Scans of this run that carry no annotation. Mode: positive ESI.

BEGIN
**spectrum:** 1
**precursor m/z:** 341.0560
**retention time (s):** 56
m/z	Rel. Int.
172.8615	31
190.8774	34
204.8878	33
213.8848	55
218.0007	31
221.9088	30
253.1026	35
257.0085	33
261.1154	28
265.2285	43
282.9326	34
301.0696	100
303.0086	28
307.9710	38
322.1346	33
326.1760	30
326.1881	30
327.1270	27
END

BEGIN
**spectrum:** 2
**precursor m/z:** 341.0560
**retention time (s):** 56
m/z	Rel. Int.
197.8560	26
209.8662	44
212.9022	43
252.0109	28
254.9317	26
255.1155	28
256.0768	41
262.8517	65
277.1136	100
284.1163	28
285.9699	32
301.0750	40
301.1440	47
302.0715	33
303.1658	46
322.0157	38
326.1974	25
326.2283	30
END

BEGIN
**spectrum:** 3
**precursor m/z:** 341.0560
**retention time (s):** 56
m/z	Rel. Int.
184.8566	61
204.9541	28
214.9181	48
220.8302	38
225.1288	43
226.9185	30
236.9238	26
237.0514	38
239.1630	28
261.8716	32
263.0192	28
280.0368	63
281.0685	40
284.9128	100
285.8725	34
299.1385	43
301.0812	49
323.1459	32
END

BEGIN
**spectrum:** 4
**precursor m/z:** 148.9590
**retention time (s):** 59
m/z	Rel. Int.
60.0553	6
78.9968	52
86.0157	12
86.0264	10
88.9819	51
103.0569	6
130.0078	100
131.0053	7
END

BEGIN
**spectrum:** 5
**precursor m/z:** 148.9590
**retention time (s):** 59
m/z	Rel. Int.
60.9875	6
78.9974	61
86.0192	21
86.0849	4
87.0106	5
87.0206	6
88.9762	24
88.9823	71
95.0653	5
97.0059	9
102.0137	4
104.0458	6
105.0349	4
121.1041	6
123.0800	9
130.0078	100
130.1696	7
134.0108	6
END

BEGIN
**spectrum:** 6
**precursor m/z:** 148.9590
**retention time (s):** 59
m/z	Rel. Int.
78.9976	14
86.0189	21
88.9827	58
89.0847	3
89.9861	6
102.0110	6
121.0280	5
130.0083	100
132.0146	14
END

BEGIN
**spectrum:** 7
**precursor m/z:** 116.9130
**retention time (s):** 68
m/z	Rel. Int.
59.0750	35
91.0489	24
98.9706	24
102.0098	77
102.0166	100
END

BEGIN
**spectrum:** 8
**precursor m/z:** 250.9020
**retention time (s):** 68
m/z	Rel. Int.
81.0369	11
133.9216	13
149.9139	10
149.9213	20
160.9615	19
166.9271	10
170.0027	20
178.9746	17
188.9887	29
193.0107	14
193.9000	13
193.9180	21
204.9527	100
208.9132	10
209.0705	13
212.0546	12
212.1048	15
235.0130	12
END

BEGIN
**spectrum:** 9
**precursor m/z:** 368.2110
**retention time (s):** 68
m/z	Rel. Int.
101.0590	17
170.9728	13
231.9222	15
238.0507	13
242.9221	12
245.2300	15
266.8627	12
266.9977	15
269.0366	23
274.8790	46
303.1878	31
313.1973	22
327.0790	100
327.8841	16
329.1441	12
332.8764	15
354.2269	48
355.0598	12
END

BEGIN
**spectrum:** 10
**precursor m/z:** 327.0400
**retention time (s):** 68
m/z	Rel. Int.
156.9991	78
172.8623	89
188.9177	32
208.9473	47
213.9078	42
218.8649	40
218.9412	31
220.1431	50
241.0557	64
246.8672	75
247.8591	38
255.9872	42
263.0854	63
268.1199	38
291.9604	35
292.9305	100
292.9570	44
312.1702	40
END

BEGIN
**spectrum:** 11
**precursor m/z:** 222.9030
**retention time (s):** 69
m/z	Rel. Int.
93.0672	18
97.9695	100
121.0124	9
121.0264	10
124.8976	30
141.9351	24
141.9599	76
142.1422	10
142.9023	27
142.9138	25
165.9215	16
183.0284	9
183.9340	49
184.9949	9
204.9500	26
205.1278	18
206.0111	34
207.0385	10
END

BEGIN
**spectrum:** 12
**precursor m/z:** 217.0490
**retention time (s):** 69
m/z	Rel. Int.
93.0591	18
106.9969	33
116.1117	14
133.9261	100
141.0020	28
145.1017	14
155.0717	22
156.9188	14
156.9595	18
160.9138	23
175.9390	16
176.9145	19
183.9344	72
198.0225	27
198.1824	16
201.0438	27
201.0577	18
217.0468	21
END

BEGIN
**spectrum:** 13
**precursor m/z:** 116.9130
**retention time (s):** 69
m/z	Rel. Int.
59.0750	20
60.9862	18
77.0460	28
90.0345	18
102.0148	100
105.1096	15
END

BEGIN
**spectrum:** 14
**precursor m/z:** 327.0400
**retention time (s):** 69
m/z	Rel. Int.
169.8596	18
172.8653	26
202.8743	46
212.8784	18
213.0321	21
246.8638	100
246.9561	17
248.9329	31
268.8784	18
270.1503	33
271.1525	41
276.1693	23
292.9203	38
308.0428	30
309.1271	18
311.0119	22
311.8894	19
312.1785	20
END

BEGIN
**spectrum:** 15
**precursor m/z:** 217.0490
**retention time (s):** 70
m/z	Rel. Int.
85.0651	47
92.9010	37
106.9470	45
116.1083	88
133.9275	100
135.9214	35
142.9069	40
147.0803	27
159.0199	43
164.9844	40
165.0547	36
174.9667	33
175.0110	29
175.0551	77
181.0040	48
182.0381	33
201.0453	37
202.0601	64
END

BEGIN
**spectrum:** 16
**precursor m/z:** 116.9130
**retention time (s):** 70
m/z	Rel. Int.
59.0741	100
90.0392	95
93.0367	41
102.0154	85
115.0559	38
END

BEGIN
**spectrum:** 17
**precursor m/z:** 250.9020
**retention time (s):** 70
m/z	Rel. Int.
105.0345	14
116.9702	42
132.0384	44
149.9160	32
160.9548	44
160.9653	22
178.9719	30
184.9777	13
185.0375	13
189.9832	22
190.9382	14
192.9781	10
197.0338	11
204.9514	100
209.9999	12
213.0218	20
222.9568	17
222.9756	13
END

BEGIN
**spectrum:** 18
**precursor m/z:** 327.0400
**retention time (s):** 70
m/z	Rel. Int.
98.9857	42
172.8645	100
199.8549	32
202.8725	53
215.9312	50
223.0124	30
243.9216	36
246.8601	69
252.8657	31
256.8593	35
259.8713	29
263.8734	31
271.1555	31
280.9859	31
285.1236	46
287.1499	29
292.9257	54
312.1768	35
END

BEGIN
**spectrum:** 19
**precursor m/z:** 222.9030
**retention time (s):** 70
m/z	Rel. Int.
93.0683	9
95.9761	20
97.9694	100
98.9745	14
124.8973	15
137.9633	16
138.9707	11
141.9609	18
142.9038	68
160.9124	11
160.9564	39
165.0486	31
166.0531	23
183.9327	83
204.9478	32
205.0436	18
206.0063	14
207.0350	41
END

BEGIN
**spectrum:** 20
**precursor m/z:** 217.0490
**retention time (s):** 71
m/z	Rel. Int.
105.0155	33
105.0314	70
115.9739	68
116.1106	85
121.1036	44
133.9255	69
143.0028	34
155.0695	30
156.9512	41
158.9109	31
159.1236	51
174.0242	30
175.0223	100
179.1227	35
183.9347	61
198.0291	36
200.0287	94
201.0477	70
END

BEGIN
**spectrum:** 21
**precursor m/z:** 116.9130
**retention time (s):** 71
m/z	Rel. Int.
102.0101	100
END

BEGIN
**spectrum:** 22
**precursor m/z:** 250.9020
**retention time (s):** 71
m/z	Rel. Int.
137.9684	12
149.9172	12
160.9648	54
161.9192	8
167.9159	10
178.9731	15
191.0537	13
192.9982	21
193.0129	8
193.9075	12
204.9508	100
209.0482	9
222.9634	43
232.0760	9
233.0600	11
233.9778	10
235.0606	15
236.9759	9
END

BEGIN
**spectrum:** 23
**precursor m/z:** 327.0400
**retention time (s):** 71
m/z	Rel. Int.
153.0703	62
172.8563	49
172.8686	81
199.9181	74
199.9441	49
202.8707	90
205.9323	40
229.0935	58
233.0305	63
235.2151	46
246.8535	55
246.8688	100
264.9748	66
269.1289	51
288.9998	87
290.0328	49
294.1231	44
309.0864	51
END

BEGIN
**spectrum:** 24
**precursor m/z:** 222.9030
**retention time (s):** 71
m/z	Rel. Int.
79.0555	7
97.9685	100
113.9601	15
124.8983	17
137.9711	8
141.9593	36
142.9077	25
143.9601	7
160.9249	10
165.0482	7
165.9242	7
181.0350	8
183.0234	15
183.0565	8
183.9293	34
187.0299	12
204.9515	13
206.0092	10
END

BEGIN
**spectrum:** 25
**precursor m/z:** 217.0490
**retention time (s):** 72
m/z	Rel. Int.
95.0821	13
116.1095	33
133.9266	33
142.9054	13
149.0954	12
154.9316	13
155.0658	20
159.9978	17
160.9121	12
172.0301	100
173.0821	45
174.9860	26
175.9862	21
177.9973	26
183.0223	11
183.9264	18
200.0386	11
201.0464	25
END

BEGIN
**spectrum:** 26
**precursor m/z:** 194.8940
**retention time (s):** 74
m/z	Rel. Int.
72.9884	5
78.9960	6
106.9911	45
108.9656	5
113.9604	6
116.9770	100
132.9618	9
136.8945	9
138.9661	6
149.0384	6
155.0304	8
158.0028	33
158.0147	15
159.9922	6
170.0588	5
176.9566	11
177.0818	7
178.0910	12
END

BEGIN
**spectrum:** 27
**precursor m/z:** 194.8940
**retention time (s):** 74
m/z	Rel. Int.
60.9872	7
63.0035	9
72.9901	9
106.9888	21
106.9986	16
107.9991	6
113.9403	5
113.9659	5
116.9778	100
130.0079	8
138.9646	16
154.9886	14
157.0089	6
158.0004	42
158.1664	6
176.9539	9
178.1370	10
181.0702	5
END

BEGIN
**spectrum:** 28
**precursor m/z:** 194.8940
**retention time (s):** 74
m/z	Rel. Int.
78.9971	4
88.9805	15
96.9505	3
106.9924	32
110.9384	4
114.9461	3
116.9765	100
132.9675	4
155.0298	17
157.0086	6
158.0032	38
173.0357	5
173.0456	10
177.0270	5
END

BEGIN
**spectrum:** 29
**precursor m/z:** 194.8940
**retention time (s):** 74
m/z	Rel. Int.
78.9958	7
99.1360	7
106.9906	26
110.9489	4
116.9766	100
118.9799	4
136.9797	5
138.9623	6
154.9964	5
155.0319	5
156.9766	3
158.0043	47
176.9549	11
END

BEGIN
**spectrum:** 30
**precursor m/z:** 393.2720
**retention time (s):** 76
m/z	Rel. Int.
51.0802	59
118.9210	42
125.0252	52
127.9292	43
155.9167	56
186.1315	45
188.2266	100
190.9676	44
231.9676	52
246.7955	43
249.0706	43
311.1712	83
314.0115	47
322.8651	67
329.0345	67
334.8929	49
338.9399	77
359.8970	56
END

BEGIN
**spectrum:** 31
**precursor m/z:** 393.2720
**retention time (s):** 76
m/z	Rel. Int.
160.9085	47
160.9813	50
183.0999	21
225.1146	28
228.9187	24
258.8361	23
276.8850	44
286.0608	26
294.0644	26
299.9122	24
305.0595	66
311.1708	100
315.8966	25
329.8392	29
338.9169	68
338.9344	94
349.0550	24
350.8759	24
END

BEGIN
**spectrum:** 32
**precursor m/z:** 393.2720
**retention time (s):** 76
m/z	Rel. Int.
111.1237	14
135.1188	22
193.1933	18
240.7792	26
258.8929	14
291.9285	19
306.8899	15
308.8923	14
309.1765	16
310.1465	14
318.9099	23
331.9514	18
336.8251	14
338.9294	100
347.1285	17
351.1966	25
359.1251	14
359.1897	15
END

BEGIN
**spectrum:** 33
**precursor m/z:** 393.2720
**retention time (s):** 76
m/z	Rel. Int.
98.9880	19
136.9828	20
172.9740	29
176.9513	19
237.9516	23
249.8656	26
257.9608	27
259.8727	45
284.9473	100
291.9313	40
292.9173	42
298.8996	21
313.3328	19
313.9165	97
316.8985	35
338.9278	61
349.0567	30
349.1891	30
END

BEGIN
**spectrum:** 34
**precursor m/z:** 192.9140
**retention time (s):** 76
m/z	Rel. Int.
52.0060	41
71.0773	54
80.8833	43
113.9674	90
122.9671	70
138.0624	50
150.9715	61
151.0498	60
153.0052	81
154.9941	45
155.0290	47
157.9006	51
160.0868	38
174.1439	100
174.8069	55
175.0484	68
176.9508	60
178.0849	51
END

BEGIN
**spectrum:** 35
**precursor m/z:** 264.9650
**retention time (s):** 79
m/z	Rel. Int.
94.0516	8
123.0578	15
130.9262	8
160.9588	33
177.0014	9
191.0040	8
192.0130	8
204.9498	100
206.9649	8
209.0156	8
220.9882	52
222.9619	32
222.9849	9
223.9379	12
223.9682	9
225.0695	12
238.9984	17
250.9612	17
END

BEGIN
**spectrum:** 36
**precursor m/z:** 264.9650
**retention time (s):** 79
m/z	Rel. Int.
116.9702	11
160.9533	16
160.9643	20
161.9201	11
176.9528	9
183.9414	9
188.9106	11
191.0159	33
201.0200	15
204.9499	100
220.9882	55
221.9887	13
222.9617	46
238.9832	9
238.9993	22
240.0020	9
247.2841	9
250.9675	19
END

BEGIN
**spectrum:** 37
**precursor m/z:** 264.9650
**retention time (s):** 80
m/z	Rel. Int.
160.9639	47
161.9191	19
178.9734	16
182.9035	14
204.9499	100
205.9124	10
206.0092	12
206.9700	12
208.0329	11
220.9887	65
221.0434	21
221.9916	11
222.9651	45
228.2350	10
238.9952	16
239.0159	18
249.9809	9
250.9550	15
END

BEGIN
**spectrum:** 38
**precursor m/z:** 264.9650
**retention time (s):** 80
m/z	Rel. Int.
125.1001	11
154.9150	10
160.9619	35
177.0002	10
191.0117	15
193.0134	11
204.9524	100
220.9796	54
220.9945	64
221.0646	10
222.9632	59
222.9904	33
225.0630	11
226.8781	11
237.1306	13
238.9985	35
240.9659	10
250.9596	14
END

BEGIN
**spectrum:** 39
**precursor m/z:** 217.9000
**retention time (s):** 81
m/z	Rel. Int.
116.1079	27
132.9868	28
142.9008	47
156.0460	29
156.1444	42
167.0688	31
172.0547	69
174.0315	36
177.0445	36
178.1134	45
178.9590	100
185.9849	36
189.0147	35
198.9765	31
199.0111	41
199.0628	30
200.0543	29
203.0214	30
END

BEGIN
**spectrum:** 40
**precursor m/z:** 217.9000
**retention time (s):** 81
m/z	Rel. Int.
89.0170	24
95.9722	26
134.9636	32
141.0135	100
142.9104	82
157.0402	38
164.9842	25
174.0179	85
175.0591	47
178.0084	48
178.9592	43
179.0251	33
180.0125	26
183.9391	50
185.0425	66
199.0191	54
201.0445	75
204.0193	32
END

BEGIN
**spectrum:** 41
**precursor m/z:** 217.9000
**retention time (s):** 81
m/z	Rel. Int.
101.0203	48
116.0309	44
116.9733	38
129.0638	46
131.0308	37
142.9079	35
145.0989	46
159.0257	48
160.9798	38
161.1513	38
163.0032	54
171.0447	37
178.9571	99
183.9362	69
201.0453	46
201.1278	91
202.0498	100
207.1324	66
END

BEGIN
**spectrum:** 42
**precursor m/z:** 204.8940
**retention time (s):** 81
m/z	Rel. Int.
102.9821	6
116.9939	29
119.0119	7
135.0070	18
136.9820	6
138.9641	20
138.9740	6
146.9704	82
147.0010	6
147.9738	6
162.9994	60
163.9999	17
164.9796	100
164.9998	8
166.9603	32
182.9935	14
190.9884	7
191.0005	26
END

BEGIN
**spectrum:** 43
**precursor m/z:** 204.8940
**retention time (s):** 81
m/z	Rel. Int.
102.9796	12
106.9917	6
116.9909	17
135.0032	15
138.9621	14
146.9687	44
147.9690	7
154.8622	9
163.0021	77
163.0943	7
164.0053	10
164.9792	100
165.9844	10
166.9601	17
166.9768	8
182.9904	11
184.9720	6
190.9962	15
END

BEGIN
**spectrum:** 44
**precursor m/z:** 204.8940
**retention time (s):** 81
m/z	Rel. Int.
102.9805	8
116.9946	10
118.9813	5
135.0060	21
136.9868	12
138.9640	13
146.9692	27
147.0114	5
147.0960	11
147.9694	8
162.9995	41
164.9792	100
166.9608	36
182.9823	7
182.9962	12
184.9685	6
190.9880	7
190.9997	8
END

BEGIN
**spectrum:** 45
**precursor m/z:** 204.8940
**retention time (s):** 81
m/z	Rel. Int.
102.9825	12
116.9936	6
118.9772	8
122.9407	8
135.0083	5
136.9841	6
138.9646	15
146.9690	61
163.0014	40
164.0016	14
164.9816	100
166.9430	7
166.9612	27
167.9576	8
181.0093	6
182.9911	11
184.9674	6
190.9977	9
END

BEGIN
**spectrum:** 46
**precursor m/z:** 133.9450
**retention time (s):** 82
m/z	Rel. Int.
61.0094	44
96.9621	100
109.0775	21
END

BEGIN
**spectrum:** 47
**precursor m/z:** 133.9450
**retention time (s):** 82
m/z	Rel. Int.
53.9435	16
61.0126	100
74.0080	11
75.0127	10
77.0380	16
94.9657	31
96.9628	77
117.0688	11
126.9628	21
128.9553	15
128.9915	44
END

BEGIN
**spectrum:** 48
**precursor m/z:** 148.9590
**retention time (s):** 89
m/z	Rel. Int.
71.0973	4
76.9754	7
78.9968	28
86.0196	22
86.8758	5
88.9801	38
93.0326	6
97.8930	10
102.0132	6
106.0892	9
106.9929	6
121.0297	28
122.0575	5
130.0090	100
131.0121	8
END

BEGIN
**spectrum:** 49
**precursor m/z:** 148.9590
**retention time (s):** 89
m/z	Rel. Int.
60.9856	16
65.0324	9
68.9653	3
77.0395	10
78.9993	57
81.9615	6
86.0176	26
88.9827	57
93.0352	6
102.0125	9
105.0324	10
108.0611	6
110.0345	5
121.0296	33
130.0082	100
134.0081	4
135.0485	3
135.0876	4
END

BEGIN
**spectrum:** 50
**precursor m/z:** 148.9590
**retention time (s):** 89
m/z	Rel. Int.
78.9968	39
86.0177	26
88.9824	36
89.0315	6
93.0345	9
95.0633	5
105.0364	7
121.0278	25
122.0598	7
130.0084	100
130.0726	6
130.1116	4
END

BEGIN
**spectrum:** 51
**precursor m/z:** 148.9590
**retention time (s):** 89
m/z	Rel. Int.
65.0415	4
66.0382	5
78.9983	35
86.0197	45
88.9828	47
102.0139	11
105.0336	20
115.0373	4
121.0279	15
130.0088	100
130.1064	4
131.0175	3
END

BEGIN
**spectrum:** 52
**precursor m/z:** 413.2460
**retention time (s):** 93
m/z	Rel. Int.
260.8337	20
277.8785	39
278.3116	18
298.8880	38
312.9471	32
327.2076	39
334.8350	30
340.8076	29
343.2005	18
349.0691	30
351.0853	19
355.2469	36
368.2408	35
379.2182	31
395.0554	32
396.0612	38
396.2736	100
397.2672	27
END

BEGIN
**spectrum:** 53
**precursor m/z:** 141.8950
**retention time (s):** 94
m/z	Rel. Int.
60.9892	24
100.9538	3
102.0137	100
102.9574	3
103.0178	12
103.9565	6
END

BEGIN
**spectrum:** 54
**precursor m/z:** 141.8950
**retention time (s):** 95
m/z	Rel. Int.
60.9877	15
100.9556	5
102.0144	100
102.0474	6
102.1052	3
103.0190	3
103.9597	14
END

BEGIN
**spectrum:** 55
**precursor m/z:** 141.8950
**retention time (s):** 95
m/z	Rel. Int.
60.9874	21
102.0132	100
120.0235	11
END

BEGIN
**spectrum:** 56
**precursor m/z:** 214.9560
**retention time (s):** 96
m/z	Rel. Int.
76.9039	27
81.0699	19
102.0210	20
116.1061	40
131.9319	27
132.0171	22
132.9897	31
133.9268	21
141.0095	19
155.8971	23
157.0030	19
157.9778	47
165.0993	18
170.9817	24
177.9491	19
199.0170	100
200.0483	46
201.0474	37
END

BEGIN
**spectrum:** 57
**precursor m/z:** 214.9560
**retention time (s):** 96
m/z	Rel. Int.
90.9034	35
92.9037	25
96.9648	26
111.0471	42
116.1078	52
131.9295	100
131.9931	42
133.9281	40
141.0118	86
153.0102	46
153.0499	42
155.0254	49
159.0468	28
172.0359	28
175.9423	46
183.0230	37
183.9325	61
195.9497	78
END

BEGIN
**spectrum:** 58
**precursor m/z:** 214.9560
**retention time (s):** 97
m/z	Rel. Int.
76.0740	28
81.0693	17
103.0091	16
116.1078	88
131.9308	100
133.9280	38
137.0239	34
144.9834	17
153.0485	19
157.0116	18
170.0420	31
171.0240	17
172.9155	19
183.9318	87
198.1820	15
198.9973	21
199.0102	16
200.0031	18
END

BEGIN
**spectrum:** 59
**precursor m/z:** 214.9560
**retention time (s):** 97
m/z	Rel. Int.
76.0765	34
90.8996	28
107.0891	21
116.1090	71
125.0225	100
131.9351	52
133.9275	41
133.9359	37
136.9277	19
142.9070	20
154.0423	22
173.0017	30
173.0118	22
175.9644	26
183.9319	24
197.0405	20
199.0120	56
201.0468	25
END

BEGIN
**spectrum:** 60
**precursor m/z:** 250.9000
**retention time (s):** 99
m/z	Rel. Int.
146.9944	67
152.0788	18
160.9620	87
160.9878	21
165.0388	21
166.9930	21
169.0112	19
170.9341	52
179.1297	18
191.0051	53
204.9498	100
208.9176	18
209.0048	23
215.0066	60
215.0168	64
215.0288	26
233.9785	20
234.0042	30
END

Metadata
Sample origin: Lecanicillium psalliotae
Instrument: Xevo TQ MS
Medium: brown rice
Strain: H35
Data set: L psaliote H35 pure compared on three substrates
